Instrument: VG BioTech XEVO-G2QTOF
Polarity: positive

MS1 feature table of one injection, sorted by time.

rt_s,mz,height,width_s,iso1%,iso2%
186,209.067,4.8e2,1,-,-
186,162.037,4.2e2,1,-,-
186,190.055,3.8e2,3,-,-
186,189.047,7.7e2,1,-,-
186,261.127,5.1e2,1,-,-
186,370.107,4.1e2,1,-,-
186,149.074,5.9e2,2,-,-
186,498.168,5.8e2,3,-,-
186,502.991,5.5e2,1,-,-
186,422.023,1.0e3,4,-,-
186,351.105,4.1e2,1,-,-
187,189.050,7.0e2,1,-,-
187,162.036,4.8e2,1,-,-
187,371.108,3.4e2,1,-,-
187,239.047,4.7e2,3,-,-
187,174.037,6.9e2,3,-,-
187,611.163,6.4e2,3,-,-
187,279.096,4.0e2,0,-,-
187,449.110,5.7e2,2,-,-
188,611.155,6.5e2,2,37,-
188,351.111,3.8e2,2,-,-
189,757.217,7.3e2,3,-,-
189,154.991,4.8e2,2,-,-
189,582.184,7.9e2,1,-,-
189,154.988,3.3e2,3,-,-
189,351.105,4.3e2,2,-,-
190,449.110,4.1e2,1,-,-
190,127.039,3.4e2,4,-,-
190,182.985,5.1e2,4,-,-
190,202.126,4.0e2,1,-,-
191,130.966,6.6e2,5,-,-
191,295.117,4.6e2,1,-,-
191,130.064,3.9e2,1,-,-
191,130.049,3.7e2,1,-,-
191,171.993,4.3e2,3,-,-
191,295.123,3.8e2,1,-,-
192,130.162,4.1e2,0,-,-
192,169.977,7.0e2,4,-,-
192,160.075,6.3e2,3,-,-
192,160.078,4.7e2,1,-,-
192,353.133,5.5e2,1,-,-
193,208.067,3.5e2,1,-,-
193,219.101,8.9e2,2,-,-
193,169.978,8.5e2,5,-,-
194,128.951,5.9e2,8,-,-
194,422.130,4.5e2,1,-,-
194,154.990,4.8e2,10,-,-
195,130.970,4.7e2,1,-,-
195,219.105,4.5e2,2,-,-
195,351.108,4.2e2,1,-,-
195,370.123,3.9e2,2,-,-
195,440.152,8.0e2,2,-,-
195,423.139,4.6e2,1,-,-
195,110.021,4.4e2,1,-,-
195,146.060,3.4e2,1,-,-
195,147.047,3.9e2,1,-,-
196,208.069,8.0e2,4,-,-
196,129.062,4.6e2,1,-,-
196,175.041,3.9e2,1,-,-
196,351.105,3.3e2,2,-,-
196,186.960,7.0e2,1,-,-
196,129.053,3.6e2,1,-,-
196,175.038,4.4e2,2,-,-
196,182.988,4.6e2,1,-,-
197,141.958,3.5e2,2,-,-
197,410.108,5.7e2,1,-,-
197,147.044,4.2e2,1,-,-
197,129.066,6.2e2,1,-,-
197,374.118,4.6e2,1,-,-
197,648.082,4.0e2,2,-,-
198,516.178,4.0e2,2,-,-
198,597.178,7.2e2,2,-,-
198,287.061,5.4e2,1,-,-
198,174.112,8.2e2,2,-,-
198,128.107,7.2e2,1,-,-
198,423.118,5.4e2,1,-,-
198,110.021,4.0e2,1,-,-
199,423.125,5.6e2,2,-,-
199,186.956,9.1e2,5,-,-
199,369.123,7.8e2,1,-,-
199,154.993,4.1e2,1,-,-
199,130.052,3.5e2,1,-,-
199,385.054,5.5e2,1,-,-
199,127.039,4.1e2,1,-,-
200,128.952,4.7e2,2,-,-
200,517.092,9.7e2,1,-,-
200,385.047,4.1e2,1,-,-
201,130.969,5.3e2,0,-,-
201,177.057,3.9e2,1,-,-
201,432.184,4.2e2,3,-,-
201,209.045,4.1e2,1,-,-
202,827.164,5.7e2,2,-,-
202,177.053,3.8e2,1,-,-
202,664.114,9.5e2,2,-,-
202,145.049,5.6e2,2,-,-
202,193.050,3.5e2,2,-,-
202,236.132,8.2e2,1,-,-
202,607.154,7.2e2,2,-,-
202,826.171,4.0e2,1,-,-
202,312.108,3.5e2,1,-,-
202,249.076,3.5e2,1,-,-
202,163.060,4.6e2,1,-,-
202,442.047,3.8e2,4,-,-
202,192.046,3.4e2,1,-,-
202,387.128,9.9e2,2,19,-
202,119.050,6.9e2,2,-,-
202,331.118,4.2e2,2,28,-
202,549.180,6.0e2,2,-,-
202,161.060,4.4e2,1,-,-
202,404.152,4.4e2,2,-,-
202,426.084,4.0e2,1,-,-
202,378.027,6.4e2,2,-,-
202,608.162,5.1e2,1,60,-
202,209.045,5.0e2,2,-,-
202,192.041,4.9e2,2,-,-
203,415.089,4.6e2,2,30,-
203,607.652,8.6e2,1,82,-
203,325.110,8.3e2,1,18,-
203,127.039,4.5e2,3,-,-
203,666.118,3.8e2,1,-,-
203,826.162,3.6e2,1,-,-
203,331.124,3.8e2,2,-,-
203,664.107,9.3e2,2,-,-
203,182.985,7.7e2,4,-,-
203,595.157,5.8e2,1,-,-
203,131.050,4.1e2,3,-,-
203,378.034,3.8e2,1,-,-
203,432.195,3.7e2,1,-,-
203,595.164,5.2e2,1,-,-
203,192.044,4.5e2,1,-,-
204,209.075,9.2e2,1,-,-
204,538.180,4.4e2,1,-,-
204,449.110,8.3e2,2,-,-
204,308.112,6.7e2,3,-,-
204,169.978,6.4e2,1,-,-
204,595.178,5.7e2,1,49,-
204,665.110,4.9e2,1,-,-
204,154.990,4.2e2,1,-,-
205,449.098,3.3e2,1,-,-
205,179.072,6.1e2,1,-,-
205,189.128,4.6e2,1,-,-
205,147.117,4.0e2,2,-,-
205,130.049,3.9e2,1,-,-
205,386.115,3.3e2,1,-,-
205,189.131,4.6e2,0,-,-
206,169.978,5.6e2,2,-,-
206,225.150,4.7e2,1,23,-
206,128.951,4.8e2,2,-,-
206,171.991,3.8e2,1,-,-
206,195.120,3.7e2,1,-,-
206,189.128,6.8e2,0,-,-
206,123.117,5.1e2,2,-,-
206,179.070,6.9e2,1,-,-
206,209.151,5.7e2,1,-,-
206,355.180,3.7e2,2,-,-
206,130.050,3.4e2,1,-,-
206,182.064,9.8e2,1,-,-
206,443.100,4.6e2,1,-,-
206,175.119,4.0e2,1,-,-
207,177.052,4.5e2,1,21,-
207,96.080,4.0e2,1,-,-
207,175.112,3.5e2,1,-,-
207,443.093,6.1e2,2,-,-
207,209.154,8.2e2,2,-,-
207,373.125,3.6e2,1,-,-
207,325.102,3.9e2,1,-,-
207,194.132,3.7e2,1,-,-
207,343.115,3.6e2,1,-,-
207,325.107,5.5e2,2,-,-
207,741.223,4.5e2,1,-,-
207,182.063,8.9e2,2,-,-
207,167.143,4.3e2,1,-,-
208,165.056,4.8e2,2,-,-
208,343.118,3.5e2,1,-,-
208,355.118,8.0e2,2,-,-
208,110.020,3.7e2,1,-,-
208,175.076,4.8e2,2,-,-
208,404.152,3.9e2,0,-,-
208,226.079,3.6e2,1,-,-
208,440.041,4.6e2,1,-,-
208,201.053,3.4e2,1,-,-
208,175.079,3.3e2,1,-,-
208,341.139,9.0e2,2,-,-
208,130.967,6.4e2,3,-,-
208,210.012,6.0e2,1,-,-
208,611.178,5.2e2,2,-,-
208,176.042,3.3e2,1,-,-
209,114.037,3.7e2,1,-,-
209,169.977,5.5e2,4,-,-
209,182.985,5.2e2,2,-,-
209,369.116,3.8e2,1,37,-
209,440.044,8.7e2,2,-,-
209,404.153,5.9e2,1,-,-
209,441.045,4.8e2,1,22,-
209,386.122,3.5e2,3,-,-
209,369.124,3.4e2,1,-,-
209,210.009,4.5e2,1,-,-
209,219.063,3.8e2,1,-,-
209,369.115,3.3e2,1,-,-
209,111.021,3.3e2,2,-,-
